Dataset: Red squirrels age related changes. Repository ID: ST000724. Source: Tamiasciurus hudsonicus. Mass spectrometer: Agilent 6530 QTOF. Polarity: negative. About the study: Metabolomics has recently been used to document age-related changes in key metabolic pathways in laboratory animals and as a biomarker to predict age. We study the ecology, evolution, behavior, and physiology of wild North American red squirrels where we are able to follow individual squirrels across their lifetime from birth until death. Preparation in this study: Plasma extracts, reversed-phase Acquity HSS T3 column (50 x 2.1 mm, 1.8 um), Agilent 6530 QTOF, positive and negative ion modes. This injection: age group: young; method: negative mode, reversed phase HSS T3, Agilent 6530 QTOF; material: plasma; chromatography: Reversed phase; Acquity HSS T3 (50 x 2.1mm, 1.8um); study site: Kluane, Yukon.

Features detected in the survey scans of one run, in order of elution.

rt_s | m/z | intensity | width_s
1386 | 445.179 | 2.4e3 | 3
1386 | 499.368 | 2.2e3 | 4
1386 | 900.527 | 1.5e3 | 8
1386 | 832.534 | 8.6e3 | 5
1386 | 397.332 | 3.5e3 | 3
1386 | 822.507 | 2.1e3 | 5
1387 | 860.564 | 3.0e3 | 5
1387 | 435.346 | 2.5e3 | 3
1387 | 192.929 | 2.5e3 | 12
1387 | 102.948 | 2.3e3 | 7
1387 | 341.269 | 1.6e3 | 4
1388 | 357.279 | 9.3e3 | 3
1388 | 468.218 | 4.9e3 | 3
1388 | 443.196 | 3.8e3 | 2
1388 | 363.252 | 2.9e3 | 4
1388 | 597.357 | 1.5e3 | 6
1388 | 395.187 | 1.5e3 | 4
1388 | 610.410 | 4.7e3 | 3
1388 | 424.197 | 2.4e3 | 4
1388 | 414.165 | 1.6e3 | 4
1389 | 858.549 | 5.6e3 | 5
1389 | 842.554 | 1.7e3 | 3
1390 | 531.349 | 1.5e3 | 6
1391 | 165.895 | 2.0e3 | 6
1392 | 163.898 | 5.7e3 | 7
1392 | 173.927 | 5.1e3 | 5
1392 | 129.936 | 4.6e3 | 6
1392 | 119.908 | 4.4e3 | 8
1392 | 481.332 | 3.4e3 | 6
1392 | 561.419 | 3.3e3 | 3
1392 | 527.395 | 2.5e3 | 3
1392 | 559.392 | 2.0e3 | 4
1392 | 197.022 | 1.7e3 | 6
1392 | 593.477 | 9.2e3 | 2
1392 | 255.233 | 8.7e3 | 3
1392 | 279.233 | 7.0e3 | 3
1392 | 591.464 | 6.9e3 | 2
1392 | 491.360 | 6.9e3 | 3
1392 | 501.394 | 6.3e3 | 3
1392 | 573.451 | 5.7e3 | 2
1392 | 393.273 | 5.7e3 | 2
1392 | 577.482 | 5.0e3 | 3
1392 | 575.465 | 4.0e3 | 3
1392 | 128.949 | 3.9e3 | 9
1392 | 301.220 | 3.9e3 | 3
1392 | 407.316 | 3.6e3 | 3
1392 | 215.032 | 3.4e3 | 7
1392 | 179.056 | 3.3e3 | 5
1392 | 132.941 | 3.2e3 | 9
1392 | 313.170 | 3.0e3 | 9
1392 | 419.318 | 2.9e3 | 3
1392 | 635.433 | 2.9e3 | 2
1392 | 98.939 | 2.5e3 | 11
1392 | 571.434 | 2.4e3 | 3
1392 | 445.323 | 2.2e3 | 3
1392 | 517.386 | 2.1e3 | 2
1392 | 401.267 | 2.0e3 | 2
1392 | 161.046 | 2.0e3 | 4
1392 | 559.398 | 1.6e3 | 3
1392 | 168.030 | 1.6e3 | 3
1392 | 316.945 | 1.5e3 | 7
1392 | 521.376 | 1.5e3 | 3
1393 | 629.552 | 4.9e3 | 3
1393 | 455.354 | 4.6e3 | 2
1393 | 729.624 | 4.1e3 | 3
1393 | 449.316 | 1.9e3 | 14
1393 | 305.180 | 1.7e3 | 4
1393 | 687.576 | 1.7e3 | 4
1393 | 415.134 | 1.6e3 | 5
1393 | 549.198 | 1.6e3 | 2
1393 | 555.215 | 1.5e3 | 6
1393 | 708.465 | 1.1e4 | 4
1393 | 932.752 | 1.1e4 | 3
1393 | 470.199 | 8.2e3 | 5
1393 | 567.535 | 7.1e3 | 3
1393 | 692.489 | 5.2e3 | 3
1393 | 413.134 | 3.8e3 | 6
1393 | 601.206 | 3.4e3 | 5
1393 | 680.496 | 3.1e3 | 3
1393 | 398.215 | 2.8e3 | 4
1393 | 946.729 | 2.0e3 | 3
1393 | 587.199 | 2.0e3 | 9
1393 | 454.221 | 1.9e3 | 5
1393 | 698.462 | 1.9e3 | 4
1393 | 131.047 | 1.9e3 | 11
1393 | 115.921 | 1.9e3 | 10
1393 | 323.196 | 1.7e3 | 6
1393 | 825.467 | 1.6e3 | 4
1394 | 446.190 | 1.0e4 | 4
1394 | 460.171 | 6.5e3 | 4
1394 | 411.136 | 4.8e3 | 6
1394 | 659.437 | 4.1e3 | 4
1394 | 684.459 | 3.9e3 | 4
1394 | 409.137 | 3.8e3 | 4
1394 | 487.228 | 3.7e3 | 5
1394 | 477.199 | 2.1e3 | 5
1394 | 450.183 | 1.5e3 | 4
1394 | 793.484 | 1.5e3 | 4
1394 | 907.728 | 6.7e3 | 3
1394 | 669.461 | 5.1e3 | 5
